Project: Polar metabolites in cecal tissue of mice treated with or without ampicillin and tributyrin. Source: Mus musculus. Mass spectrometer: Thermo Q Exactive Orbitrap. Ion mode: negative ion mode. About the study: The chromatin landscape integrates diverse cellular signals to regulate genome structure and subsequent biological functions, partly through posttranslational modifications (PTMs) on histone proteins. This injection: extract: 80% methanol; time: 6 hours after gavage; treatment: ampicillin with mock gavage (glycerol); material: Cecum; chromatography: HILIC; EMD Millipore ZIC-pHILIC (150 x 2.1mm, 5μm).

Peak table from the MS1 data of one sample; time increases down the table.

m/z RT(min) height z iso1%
191.056 15.12 7.5e4 - -
441.106 15.12 1.7e5 1 17
489.143 15.12 9.8e4 1 17
511.125 15.12 4.4e4 1 21
440.109 15.12 4.0e4 - -
506.089 15.12 3.9e4 1 19
525.126 15.12 3.6e4 1 22
122.985 15.15 5.1e4 - -
138.987 15.15 4.1e4 - -
498.104 15.16 6.6e4 - -
471.116 15.16 3.3e4 1 17
299.024 15.18 8.5e4 - -
545.153 15.19 7.0e4 1 22
267.072 15.21 3.1e5 1 9
73.029 15.21 9.8e4 - -
337.077 15.21 4.0e4 - -
466.101 15.22 3.5e4 1 34
218.067 15.25 3.4e5 - -
257.078 15.25 2.8e5 1 11
59.014 15.25 1.5e5 - -
341.109 15.25 1.4e5 1 22
329.112 15.25 6.5e4 - -
286.060 15.25 6.1e4 - -
131.035 15.25 5.8e4 - -
132.057 15.25 4.1e4 - -
60.977 15.25 3.3e4 - -
231.062 15.28 2.5e5 - -
73.004 15.28 2.4e5 - -
152.002 15.28 9.8e4 - -
74.025 15.28 9.8e4 - -
145.988 15.28 9.6e4 - -
236.023 15.28 8.5e4 - -
334.126 15.28 8.3e4 - -
294.993 15.28 5.6e4 - -
225.007 15.28 5.6e4 - -
338.072 15.28 4.8e4 - -
86.025 15.28 4.2e4 - -
142.015 15.28 3.9e4 - -
100.041 15.28 3.4e4 - -
587.164 15.28 6.2e4 1 28
541.122 15.28 5.1e4 1 20
462.070 15.28 4.5e4 1 26
147.043 15.31 2.5e5 - -
158.046 15.31 1.5e5 - -
96.046 15.31 1.2e5 - -
105.019 15.31 1.1e5 - -
202.036 15.31 8.3e4 - -
196.000 15.31 8.2e4 - -
304.115 15.31 7.9e4 - -
247.093 15.31 5.3e4 - -
170.046 15.31 4.8e4 - -
275.088 15.31 3.9e4 - -
387.114 15.31 3.7e4 - -
488.162 15.32 2.7e5 1 17
508.111 15.32 4.3e4 1 23
315.081 15.34 3.5e5 1 12
124.007 15.34 2.7e5 - -
145.051 15.34 1.0e5 - -
146.103 15.34 9.9e4 - -
331.055 15.34 9.5e4 - -
116.983 15.34 4.2e4 - -
144.006 15.34 3.5e4 - -
509.040 15.35 4.0e4 1 26
73.004 15.37 2.0e5 - -
261.073 15.37 1.9e5 - -
129.056 15.37 6.2e4 - -
61.008 15.37 3.4e4 - -
450.107 15.38 3.6e4 - -
379.069 15.41 1.9e5 1 20
378.072 15.41 6.5e4 - -
189.040 15.41 4.8e4 - -
193.023 15.41 4.3e4 - -
125.900 15.41 3.9e4 - -
395.063 15.41 3.7e4 - -
555.154 15.41 2.1e5 1 21
470.082 15.41 4.0e4 - -
103.999 15.44 2.3e5 - -
204.051 15.44 1.7e5 - -
397.079 15.44 1.3e5 1 14
366.109 15.44 1.2e5 - -
283.030 15.44 1.1e5 - -
303.018 15.44 1.0e5 - -
168.027 15.44 7.7e4 - -
359.062 15.44 7.2e4 - -
214.033 15.44 6.9e4 - -
383.100 15.44 5.7e4 - -
132.057 15.44 5.5e4 - -
130.999 15.44 4.4e4 - -
272.054 15.44 4.3e4 - -
82.030 15.44 4.1e4 - -
424.114 15.44 3.9e4 - -
396.083 15.44 3.4e4 - -
672.198 15.44 1.8e5 1 28
554.158 15.44 1.2e5 - -
471.079 15.44 7.0e4 1 19
833.282 15.44 5.9e4 1 31
547.112 15.44 4.8e4 1 25
445.081 15.44 4.4e4 - -
529.085 15.44 3.6e4 1 21
841.232 15.44 3.4e4 1 36
207.051 15.47 2.9e5 - -
425.110 15.47 1.5e5 - -
185.007 15.47 6.1e4 - -
282.033 15.47 4.0e4 - -
343.091 15.47 3.7e4 - -
245.033 15.47 3.4e4 - -
605.174 15.47 1.3e5 1 26
624.146 15.47 7.4e4 1 24
688.171 15.47 6.7e4 1 25
766.226 15.47 5.8e4 1 42
455.121 15.47 4.1e4 1 17
559.132 15.47 4.0e4 1 24
475.057 15.47 4.0e4 1 17
604.177 15.47 3.6e4 - -
160.061 15.50 2.8e5 1 6
83.014 15.50 1.5e5 - -
215.033 15.50 8.2e4 - -
110.036 15.50 8.2e4 - -
205.052 15.50 7.8e4 - -
308.098 15.50 7.6e4 - -
170.997 15.50 5.2e4 - -
301.065 15.50 5.1e4 - -
88.012 15.50 5.0e4 - -
127.999 15.50 4.2e4 - -
691.212 15.51 3.3e5 1 29
690.215 15.51 9.1e4 - -
521.099 15.51 8.3e4 1 21
810.246 15.51 7.2e4 1 29
525.035 15.51 6.4e4 1 22
528.162 15.51 5.9e4 - -
664.231 15.51 5.5e4 1 22
832.229 15.51 5.4e4 1 35
771.242 15.51 4.5e4 1 35
732.234 15.51 3.5e4 1 25
474.146 15.51 3.4e4 1 18
515.142 15.51 3.3e4 1 18
73.005 15.53 1.6e5 - -
166.054 15.53 4.2e4 - -
136.037 15.53 3.3e4 - -
628.177 15.54 2.2e5 1 24
529.158 15.54 2.2e5 1 20
749.217 15.54 1.3e5 1 30
617.156 15.54 9.2e4 1 21
539.139 15.54 4.7e4 1 25
200.056 15.56 5.1e4 - -
92.048 15.56 4.6e4 - -
280.104 15.56 4.1e4 - -
264.072 15.56 3.7e4 - -
641.210 15.57 1.3e5 1 20
601.140 15.57 1.0e5 1 23
703.175 15.57 9.7e4 1 34
557.080 15.57 7.3e4 1 19
607.136 15.57 6.3e4 - -
674.155 15.57 6.2e4 - -
721.186 15.57 5.0e4 1 22
633.129 15.57 5.0e4 1 22
819.267 15.57 3.9e4 1 31
748.220 15.57 3.4e4 - -
444.118 15.57 3.3e4 - -
240.051 15.59 1.5e5 1 12
133.027 15.59 8.3e4 - -
317.055 15.59 7.9e4 - -
382.100 15.59 6.7e4 - -
243.098 15.59 5.7e4 - -
235.003 15.59 4.7e4 - -
125.900 15.59 4.7e4 - -
327.093 15.59 3.7e4 - -
713.200 15.60 1.7e5 1 29
658.182 15.60 1.3e5 1 36
804.219 15.60 6.6e4 1 41
791.218 15.60 4.4e4 1 36
813.199 15.60 3.8e4 1 35
829.174 15.60 3.7e4 - -
300.049 15.62 1.9e5 1 13
287.049 15.62 1.6e5 1 10
107.036 15.62 1.2e5 - -
193.050 15.62 1.1e5 - -
200.018 15.62 5.5e4 - -
303.024 15.62 4.4e4 - -
121.052 15.62 3.5e4 - -
200.005 15.62 3.3e4 - -
533.106 15.63 2.4e5 1 18
517.177 15.63 9.5e4 1 23
678.210 15.63 7.5e4 1 33
777.177 15.63 7.1e4 1 30
620.138 15.63 6.5e4 1 22
777.209 15.63 6.1e4 1 24
592.156 15.63 4.9e4 1 33
774.190 15.63 4.4e4 1 39
114.020 15.65 2.4e5 - -
156.030 15.65 4.5e4 - -
563.183 15.66 1.6e5 1 23
487.100 15.66 1.3e5 - -
130.051 15.69 2.1e5 - -
275.003 15.69 1.6e5 - -
130.023 15.69 1.2e5 - -
226.036 15.69 4.4e4 - -
236.023 15.69 3.5e4 - -
154.012 15.69 3.3e4 - -
57.034 15.72 3.3e5 1 3
